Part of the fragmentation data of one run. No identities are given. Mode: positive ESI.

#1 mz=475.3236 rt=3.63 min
vs >50%: 475.3248. m 5-20%: 413.2563, 400.1325, 355.2333, 321.0292, 309.9775, 302.9064, 301.9902, 287.0790, 285.9787, 283.9652, 256.9086, 189.0137, 149.0108, 139.0048, 131.0098, 109.0733, 80.9606.

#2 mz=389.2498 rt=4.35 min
vs >50%: 389.2490, 149.0214. m 5-20%: 387.2365, 332.2131, 287.9051, 271.9945, 265.9565, 258.9969, 258.8561, 228.1216, 223.0535, 222.9450, 191.0555, 185.9978, 155.1244, 140.9854, 131.0252, 122.0308.

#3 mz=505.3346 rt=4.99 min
vs >50%: 505.3335. m 5-20%: 497.7582, 414.0540, 409.1780, 399.2066, 393.4721, 373.9835, 348.0241, 338.9097, 310.3802, 308.9844, 275.1904, 248.0175, 234.9911, 183.1431, 154.9362, 152.0179, 141.1010.

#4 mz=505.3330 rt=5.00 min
vs >50%: 505.3338. m 5-20%: 458.2888, 394.8416, 391.9593, 389.0602, 380.9548, 349.0039, 341.2632, 300.9307, 292.0245, 266.1574, 254.9718, 253.1784, 230.9918, 224.9380, 220.2342, 179.1352, 129.1004.

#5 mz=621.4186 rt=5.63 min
vs >50%: 621.4172. m 5-20%: 557.9949, 519.9901, 477.9979, 477.9854, 446.0049, 422.7595, 416.8211, 413.2641, 411.7754, 399.1189, 350.8853, 289.9490, 287.0351, 282.9108, 271.0081, 170.9586, 107.0214.

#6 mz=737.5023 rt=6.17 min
vs >50%: 737.4999. m 5-20%: 718.1655, 695.0265, 644.0803, 615.9995, 594.0164, 580.6331, 534.7533, 516.5188, 492.0130, 427.4729, 406.3234, 324.7510, 260.0244, 227.1224, 206.9239, 173.0470, 117.0901.

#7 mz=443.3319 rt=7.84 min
vs >50%: 443.3329. m 5-20%: 385.1879, 375.0760, 361.1968, 319.1975, 315.2215, 313.2938, 297.8761, 278.0801, 274.8409, 262.0448, 255.1178, 252.0945, 229.1013, 211.0538, 164.9255, 142.9489, 115.0364.

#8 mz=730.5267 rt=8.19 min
vs >50%: 687.4415, 686.4343, 685.4326. s 20-50%: 688.4422, 686.5338. m 5-20%: 670.0370, 639.4378, 607.2491, 535.0941, 507.1647, 452.2656, 344.1520, 327.9115, 316.1681, 293.9811, 132.0968, 99.1216, 88.0438.

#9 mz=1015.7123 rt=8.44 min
vs >50%: 685.4332. s 20-50%: 686.4355. m 5-20%: 1012.5258, 909.8173, 833.4673, 687.4396, 656.9844, 648.5078, 630.2415, 450.3059, 426.9308, 423.3116, 400.7211, 397.8531, 355.2369, 354.9373, 349.2302, 314.3255.

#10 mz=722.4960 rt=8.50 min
vs >50%: 685.4336. m 5-20%: 703.4352, 686.4364, 664.4545, 663.4542, 636.1945, 607.3856, 601.3701, 578.5231, 577.5192, 575.1857, 552.3273, 551.3323, 518.6811, 495.2659, 465.3665, 262.9370, 107.9716.

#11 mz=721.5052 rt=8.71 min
vs >50%: 685.4352. s 20-50%: 664.4697, 663.4502, 607.3869, 495.2634. m 5-20%: 685.5111, 665.4488, 608.3937, 596.7616, 575.8096, 551.3291, 479.2649, 465.8172, 439.2126, 378.7883, 312.9451, 202.0374, 89.0613.

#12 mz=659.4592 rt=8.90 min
vs >50%: 607.3862, 551.3298. m 5-20%: 608.3873, 607.4760, 576.6983, 570.6989, 552.3297, 519.6597, 495.2602, 418.2055, 390.1864, 389.2523, 382.1275, 320.9902, 318.9029, 268.0971, 244.1682, 171.1330.

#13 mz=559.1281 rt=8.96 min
vs >50%: 301.2091. s 20-50%: 559.1217, 302.2163. m 5-20%: 435.1731, 358.0602, 319.2295, 300.0588, 258.9103, 242.8601, 236.1352, 210.1220, 202.9910, 197.1064, 188.0993, 175.0718, 133.0833, 109.0629, 87.0486.

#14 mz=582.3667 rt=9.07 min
vs >50%: 582.3668. s 20-50%: 484.4279, 446.9798, 353.1421, 186.1196. m 5-20%: 559.8754, 547.9777, 475.3006, 406.3339, 398.9723, 378.8973, 374.2488, 359.2053, 283.2656, 233.1662, 197.1148, 145.0816, 87.0449.

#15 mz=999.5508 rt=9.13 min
vs >50%: 337.1054. s 20-50%: 685.4271, 339.2542. m 5-20%: 686.4323, 685.4359, 563.4972, 379.0980, 371.1704, 339.3412, 339.2980, 339.1142, 338.1042, 337.1500, 336.2379, 336.1846, 335.2485, 333.2729, 272.0038.

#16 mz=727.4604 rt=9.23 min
vs >50%: 686.4365, 685.4335. m 5-20%: 687.4377.

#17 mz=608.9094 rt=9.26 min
vs >50%: 319.2117, 261.1678, 258.1608. s 20-50%: 552.1175, 534.3171, 493.3283, 429.2836, 413.2736, 371.2320, 301.1410, 263.7951, 258.8495, 233.1843, 203.0760, 200.1292, 189.1258, 175.0349, 87.0580.

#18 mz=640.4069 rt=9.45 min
vs >50%: 640.4091. m 5-20%: 638.4387, 579.4172, 567.4120, 561.8051, 476.3028, 341.1910, 326.3042, 280.1623, 268.9536, 261.1701, 251.2870, 242.8475, 229.1395, 186.1196, 160.9089, 123.0804, 99.1097.

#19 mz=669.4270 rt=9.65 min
vs >50%: 669.4255. s 20-50%: 667.4537, 666.4629, 653.4728, 397.2212, 319.2158, 203.1289, 200.1204, 87.0445. m 5-20%: 667.5502, 610.4473, 610.4057, 568.8529, 445.3463, 229.1419, 186.1197, 146.1106, 101.1127.

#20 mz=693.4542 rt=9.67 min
vs >50%: 693.4550. m 5-20%: 691.4562, 607.3851, 551.3344, 506.3501, 505.3463, 437.2137, 322.2663, 211.0920. w <5%: 690.3653, 622.4456, 529.4299, 418.3039, 408.3045, 311.3440, 212.0908, 143.1105, 87.0459.

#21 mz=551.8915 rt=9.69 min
vs >50%: 550.2645, 549.4254, 549.1132, 548.8571, 515.4173, 487.3196, 385.1742, 381.2921, 346.9863, 327.2026, 309.1869, 305.1940, 299.2740, 298.2878, 286.9038, 221.1330, 188.1101, 181.0773.

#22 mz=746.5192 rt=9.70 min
vs >50%: 664.4528, 663.4448, 175.1333, 115.0769. s 20-50%: 686.4342, 685.4343, 665.4587, 608.4078, 607.3818, 603.6193, 379.2105, 360.2489, 273.1830, 244.1629, 233.1735, 186.1248, 137.1058, 117.0884.

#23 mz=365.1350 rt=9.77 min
vs >50%: 340.3966, 285.2863, 202.1844, 184.1747, 149.1344, 83.0849, 79.0544. s 20-50%: 324.3141, 214.1986, 195.1518, 183.1186, 176.1226, 172.1145.

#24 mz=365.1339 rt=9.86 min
vs >50%: 363.3263, 363.2922, 363.2316, 363.1596, 352.0999, 324.3193, 319.1756, 305.1415, 289.8369, 284.2897, 260.7684, 184.1772, 183.1844, 145.0382, 97.0993. s 20-50%: 185.8916, 179.0630.

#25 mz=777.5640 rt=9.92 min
vs >50%: 777.5641. m 5-20%: 775.5916, 772.9523, 664.4608, 389.2598, 372.2437, 291.2127, 285.1051, 278.2291, 244.8436, 233.1736, 229.1432, 215.1074, 197.1565, 193.1161, 186.1193, 175.1283, 107.9695.

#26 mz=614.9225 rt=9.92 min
vs >50%: 613.3427, 612.4589, 612.4151, 612.3716, 611.3853, 594.9666, 387.8257, 371.2298, 353.2053, 342.7666, 327.8465, 325.1919, 298.2775, 264.1826, 235.1581, 188.1019, 177.1240, 157.0764.

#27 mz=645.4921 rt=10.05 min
vs >50%: 645.4888. m 5-20%: 642.9286, 642.0145, 558.9492, 529.0461, 481.3178, 477.3181, 420.0951, 352.2834, 215.8488, 190.8961, 186.1225, 172.0366, 161.0175, 134.0967, 123.0783, 120.0820, 117.0933.

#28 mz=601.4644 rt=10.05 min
vs >50%: 601.4647. m 5-20%: 598.9014, 511.6157, 471.0758, 437.2367, 422.1062, 402.2669, 388.1119, 365.2242, 351.2097, 317.0419, 276.8815, 264.1764, 261.1190, 184.8833, 180.9170, 155.0625, 90.9740.

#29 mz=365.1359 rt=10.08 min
vs >50%: 325.3749, 324.3251, 309.1695, 305.1559, 289.0020, 265.3115, 225.1082, 224.1187, 199.1265, 184.1693, 165.1604, 162.0482, 111.0063, 107.0850, 95.0884, 90.9739. s 20-50%: 320.1393.

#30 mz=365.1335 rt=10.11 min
vs >50%: 349.3263, 323.1692, 285.9512, 285.2256, 234.1380, 185.1713, 184.1583, 183.1799, 159.0806, 151.1438, 123.1177, 92.8797, 82.9490, 80.9461. s 20-50%: 286.2673, 206.9809, 184.8874.

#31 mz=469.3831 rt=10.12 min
vs >50%: 469.3823. m 5-20%: 467.3737, 467.3456, 467.1999, 425.3092, 361.1129, 357.1461, 347.3228, 305.2491, 281.0277, 254.2386, 231.2482, 229.2091, 199.1514, 198.9622, 179.0737, 172.1144, 153.0044.

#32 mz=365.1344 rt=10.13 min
vs >50%: 363.1519, 361.2452, 349.3300, 345.2697, 319.1791, 279.1115, 262.1827, 254.1371, 184.8982, 183.1820. s 20-50%: 221.0783, 107.0315.

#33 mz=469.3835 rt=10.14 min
vs >50%: 469.3850. m 5-20%: 467.3733, 467.2160, 227.1795, 207.0127, 198.9582, 184.8927, 128.1466, 107.0852. w <5%: 466.5378, 431.3908, 429.3247, 357.0640, 322.1413, 311.1721, 237.0462, 214.2366, 163.1432.

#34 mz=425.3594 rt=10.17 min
vs >50%: 425.3571. m 5-20%: 375.8965, 371.1631, 359.3064, 357.1505, 343.1275, 341.2741, 333.0068, 320.9793, 264.1504, 241.1129, 225.1168, 217.1621, 184.8877, 107.9675, 95.0826, 93.0639. w <5%: 176.0384.

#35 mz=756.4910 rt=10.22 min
vs >50%: 756.4868. s 20-50%: 591.8875, 244.1620, 215.1427, 203.1243. m 5-20%: 753.9923, 682.1949, 547.6475, 331.2283, 316.1930, 287.1820, 258.1667, 229.1445, 200.1232, 189.1259, 185.1150, 117.0946, 87.0455.

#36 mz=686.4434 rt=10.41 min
vs >50%: 683.4344, 640.9066, 589.5052, 497.4078, 463.3755, 380.2450, 347.2679, 345.2482, 305.8718, 258.1745, 229.1314, 221.1438, 203.1281, 200.1237, 199.1714, 186.1218, 167.0873, 88.0494.

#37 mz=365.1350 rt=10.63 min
vs >50%: 365.1366, 363.1716, 350.3173, 349.3232, 348.1687, 342.1267, 284.2835, 284.2232, 262.8564, 256.2621, 243.1111, 184.8909, 184.1694, 154.1429, 118.9735, 104.9952, 90.9758. s 20-50%: 209.7619.

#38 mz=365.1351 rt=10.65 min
vs >50%: 363.3229, 348.3577, 348.0461, 324.3286, 308.1321, 261.9288, 261.0962, 226.9817, 184.8872, 179.7982, 177.0817, 162.0539, 158.9630, 123.0671, 121.0685, 112.0771, 109.1002, 98.8802.

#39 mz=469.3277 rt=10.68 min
vs >50%: 469.3213, 467.2960, 467.2096, 467.1069, 385.1965, 381.1883, 355.0776, 336.7910, 254.2491, 212.2399, 198.9620, 191.1849, 186.1472, 176.0731, 162.9101, 82.9475. s 20-50%: 293.1472, 109.0964.

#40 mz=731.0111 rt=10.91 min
vs >50%: 728.9971, 728.4991, 728.4630, 727.4749, 371.1609, 215.1587, 206.1373, 177.1147, 157.1217, 87.0421. s 20-50%: 727.9743, 687.4461, 467.2309, 307.9651, 287.1904, 231.0614, 175.1356, 99.0782.

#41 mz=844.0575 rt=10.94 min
vs >50%: 844.0484. s 20-50%: 787.8353, 467.2046, 229.1361, 87.0444. m 5-20%: 840.6279, 546.3683, 457.3001, 371.1592, 331.0941, 303.2108, 287.1732, 258.1715, 200.1255, 176.1439, 99.0820, 88.0457, 60.9532.

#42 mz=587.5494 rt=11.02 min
vs >50%: 587.5479. m 5-20%: 584.4644, 580.0195, 571.4606, 525.3458, 449.2999, 390.2621, 389.2500, 311.2889, 291.2310, 281.1825, 255.1535, 216.9226, 158.9687, 157.1161, 138.9139, 117.0879, 105.0709.

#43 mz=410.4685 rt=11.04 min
vs >50%: 410.4721. m 5-20%: 406.0807, 393.2761, 343.2650, 343.1290, 340.2845, 337.1891, 336.3355, 325.2505, 321.0766, 302.1363, 242.2826, 217.0837, 214.2519, 213.0693, 212.2344, 184.9722, 107.9699.

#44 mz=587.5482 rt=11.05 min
vs >50%: 587.5476. s 20-50%: 216.9229. m 5-20%: 585.5016, 585.3622, 585.2756, 566.3669, 510.6767, 495.3267, 452.9384, 380.2419, 377.0965, 331.2212, 314.1956, 248.9766, 232.1324, 191.0116, 176.1362, 133.1018.

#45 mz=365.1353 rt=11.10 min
vs >50%: 363.2441, 363.1683, 363.1418, 349.3126, 284.9916, 256.2498, 220.0811, 162.0561, 161.0177, 158.9934, 149.1323. s 20-50%: 346.1764, 317.2050, 316.8015, 221.0879, 137.9827.

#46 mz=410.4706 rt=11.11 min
vs >50%: 410.4694. s 20-50%: 214.2486. m 5-20%: 353.1425, 344.6764, 313.3576, 310.3141, 295.1518, 243.2881, 242.2883, 239.2339, 207.0760, 183.1837, 176.0650, 175.9569, 175.0270, 171.0058, 109.1005, 86.1018.

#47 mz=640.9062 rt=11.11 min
vs >50%: 639.4031. s 20-50%: 573.2668, 467.3214, 437.1914, 337.1557, 303.0418, 227.2458, 200.8614, 200.1211, 186.1254, 175.0904, 166.0920, 153.1181, 133.0840, 122.0880, 94.0736, 82.9493, 45.9484.

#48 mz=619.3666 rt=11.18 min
vs >50%: 619.3625. s 20-50%: 617.4600, 559.5202. m 5-20%: 617.2618, 616.5810, 573.3538, 557.4489, 478.1245, 473.0090, 391.2263, 373.9591, 367.2315, 357.2658, 328.3174, 264.8511, 245.1230, 208.1320, 184.8872.

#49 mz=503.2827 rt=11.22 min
vs >50%: 503.2821. s 20-50%: 501.4189, 501.3699, 501.3530. m 5-20%: 463.1883, 457.2716, 421.3110, 411.2755, 371.1755, 365.1413, 270.1392, 207.2078, 206.9818, 203.0595, 176.0652, 132.9828, 108.9615, 107.9677.

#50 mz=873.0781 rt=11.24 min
vs >50%: 873.0836. s 20-50%: 235.1612, 229.1390, 200.1168, 87.0444. m 5-20%: 870.5705, 870.0848, 404.2979, 345.2697, 334.8734, 328.9376, 320.2170, 287.1953, 274.1915, 243.1819, 215.1392, 175.1289, 132.1011.

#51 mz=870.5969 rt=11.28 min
vs >50%: 870.6016, 867.6400, 487.3289, 403.3322, 330.2292, 317.2048, 302.2081, 262.2156, 261.1736, 229.1420, 226.9491, 215.1436, 204.1313, 200.1224, 115.1197, 87.0427. s 20-50%: 243.1701, 176.0649.

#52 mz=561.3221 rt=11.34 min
vs >50%: 561.3283, 559.3817. s 20-50%: 559.5171, 282.2828. m 5-20%: 559.4271, 547.5449, 515.3150, 494.3004, 431.6719, 429.3620, 387.7125, 385.8515, 337.1663, 307.0829, 219.2206, 162.9961, 125.0178, 90.9759.

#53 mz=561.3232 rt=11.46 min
vs >50%: 561.3238, 559.5144, 559.3801. s 20-50%: 515.3179, 457.2763, 226.9519. m 5-20%: 558.4854, 555.0033, 429.1230, 405.1945, 328.9959, 212.1555, 211.0422, 169.0045, 158.9662, 135.0813, 123.9420, 107.9663.

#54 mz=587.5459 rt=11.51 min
vs >50%: 587.5414. s 20-50%: 176.0661. m 5-20%: 584.8738, 584.3162, 567.3677, 552.3165, 474.3760, 325.0261, 303.1544, 297.1139, 282.0746, 244.1031, 243.2807, 177.1129, 158.9575, 148.0363, 125.0973, 99.0441.

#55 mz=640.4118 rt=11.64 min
vs >50%: 640.4178, 570.5912, 372.2528, 117.0928. s 20-50%: 638.6193, 575.0207, 490.2528, 429.2850, 354.9385, 307.3138, 243.9495, 226.9496, 226.8748, 201.1267, 154.9812, 151.1397, 132.9622, 89.0618.

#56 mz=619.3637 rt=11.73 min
vs >50%: 619.3692. s 20-50%: 617.4523. m 5-20%: 617.3983, 616.5710, 594.3837, 576.4018, 574.3772, 573.4319, 573.3669, 507.2763, 487.3590, 438.7798, 381.3348, 365.3758, 273.1625, 231.9958, 216.0560, 180.1156.

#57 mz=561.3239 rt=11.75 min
vs >50%: 561.3247, 559.5175, 559.3788. s 20-50%: 216.9159. m 5-20%: 559.2964, 556.7136, 529.3473, 515.3401, 417.1295, 409.3062, 399.2300, 387.2425, 282.2858, 270.9931, 256.0265, 225.1197, 217.0828, 115.0769.

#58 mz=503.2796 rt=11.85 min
vs >50%: 503.2794. s 20-50%: 457.2743, 371.1593. m 5-20%: 501.4005, 501.2134, 435.2383, 400.0400, 399.2455, 331.0138, 325.1304, 301.1748, 268.9955, 176.0643, 175.0371, 165.9223, 162.0496, 158.9627, 157.1209.

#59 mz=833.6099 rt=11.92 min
vs >50%: 833.6102, 831.5928. m 5-20%: 787.4413, 771.5956, 721.4910, 720.4552, 697.0323, 618.1398, 606.5257, 595.3613, 391.2863, 374.9537, 311.1834, 285.0922, 206.2189, 175.1353, 157.1233, 157.1042.

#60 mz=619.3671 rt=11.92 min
vs >50%: 619.3679. s 20-50%: 617.5023, 616.5870. m 5-20%: 598.2946, 585.3630, 526.4395, 515.3245, 488.3352, 458.2983, 413.2705, 384.8533, 315.1411, 252.8722, 226.9503, 123.9424, 115.0708, 99.1159, 81.0717.

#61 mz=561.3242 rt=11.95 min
vs >50%: 561.3239, 559.5193, 559.3783. s 20-50%: 558.4548, 515.3170. m 5-20%: 559.7253, 559.5981, 512.1017, 506.9459, 399.2347, 390.1748, 371.1648, 357.1396, 283.1487, 244.9964, 226.9432, 154.0937, 152.0842.

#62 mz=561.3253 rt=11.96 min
vs >50%: 561.3225, 559.5184. s 20-50%: 559.3785, 515.3129. m 5-20%: 558.4576, 479.4617, 459.2768, 437.0248, 427.2599, 415.2402, 390.3239, 387.0005, 283.2690, 262.2059, 226.9581, 199.1266, 163.9977, 162.0484.

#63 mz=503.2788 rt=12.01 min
vs >50%: 503.2786. s 20-50%: 457.2761. m 5-20%: 501.3742, 501.3290, 457.3464, 445.3231, 443.1611, 399.2255, 377.0209, 306.9107, 288.1835, 269.1579, 219.1753, 213.0066, 183.0598, 165.0345, 162.0552, 121.0614.

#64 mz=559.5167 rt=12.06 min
vs >50%: 559.5193. s 20-50%: 557.4336, 158.9646, 90.9799. m 5-20%: 557.5030, 534.1948, 498.8557, 473.1893, 437.3667, 430.8392, 301.2109, 296.1537, 256.1548, 249.1776, 228.9214, 203.1191, 200.9519, 130.1600.

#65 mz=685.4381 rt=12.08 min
vs >50%: 685.4395. s 20-50%: 683.4385, 186.1235. m 5-20%: 683.4891, 563.3837, 496.3517, 421.9575, 415.2020, 385.1902, 356.7133, 352.9028, 345.2577, 292.3015, 273.1873, 227.9697, 216.9287, 147.9555, 107.9619.

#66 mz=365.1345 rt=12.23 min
vs >50%: 363.2089, 363.1596, 350.3303, 321.0394, 228.9595, 184.8929, 175.0346, 171.0962, 162.9958, 162.0126, 150.0802, 90.9748. s 20-50%: 324.3175, 300.1754, 238.0080, 162.0455.

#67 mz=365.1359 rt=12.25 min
vs >50%: 242.8389, 161.0203, 90.9764. s 20-50%: 363.2065, 363.1648, 351.3333, 318.2223, 282.3100, 239.0190, 183.1838, 162.0208, 144.1376, 123.0785, 85.0995. m 5-20%: 230.0837.

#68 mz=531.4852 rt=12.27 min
vs >50%: 531.4882. s 20-50%: 90.9780. m 5-20%: 529.5457, 529.4044, 525.3044, 514.3678, 485.3001, 467.1991, 330.2492, 314.1714, 269.0718, 184.9801, 176.0690, 158.9603, 157.1167, 135.0001, 131.1665, 107.9664.

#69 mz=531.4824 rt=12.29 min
vs >50%: 531.4796. s 20-50%: 158.9678. m 5-20%: 529.4054, 489.3264, 485.3155, 467.1983, 446.9704, 436.4130, 339.2787, 329.2467, 237.2785, 226.9470, 192.0923, 185.9892, 184.8883, 133.0808, 130.1570, 90.9793.

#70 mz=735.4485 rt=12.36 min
vs >50%: 735.4473. s 20-50%: 733.5463, 226.9457. m 5-20%: 733.4791, 733.4218, 429.1214, 427.1597, 360.9652, 353.2642, 312.0380, 302.0308, 294.9387, 261.1663, 203.1292, 193.9868, 162.9930, 158.9626, 116.0768.

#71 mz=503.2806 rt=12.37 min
vs >50%: 503.2820. s 20-50%: 501.3665, 457.2761. m 5-20%: 501.4277, 500.3955, 439.3169, 401.2224, 371.0134, 313.0402, 302.0590, 283.2485, 255.2350, 251.9018, 200.0672, 162.1012, 161.0115, 107.9715, 96.9212.

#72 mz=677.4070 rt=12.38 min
vs >50%: 677.4058. s 20-50%: 675.5530. m 5-20%: 607.3856, 551.3246, 524.5192, 524.3325, 475.0052, 407.0089, 372.1745, 371.1585, 270.9753, 243.9546, 243.1573, 221.1435, 198.1905, 184.8809, 158.9630, 82.9418.

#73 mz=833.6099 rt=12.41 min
vs >50%: 833.6134. s 20-50%: 831.5955. m 5-20%: 767.9717, 697.0059, 492.3188, 419.2162, 346.2322, 313.2101, 285.0975, 268.0911, 265.1567, 249.0753, 235.1713, 226.9554, 215.1605, 186.1255, 182.0367, 164.1533.

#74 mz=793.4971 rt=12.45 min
vs >50%: 793.4913. s 20-50%: 790.5447, 467.3082, 422.8663, 352.9020, 236.1414. m 5-20%: 789.5836, 705.1740, 586.9791, 573.5377, 496.3535, 419.3458, 410.8567, 378.7040, 285.1021, 132.1083, 99.0801, 87.0432.

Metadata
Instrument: maXis
Run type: blank
Dataset: CF Strains Todd Hewitt Agar
Keywords: Cystic fibrosis, bacterial isolates
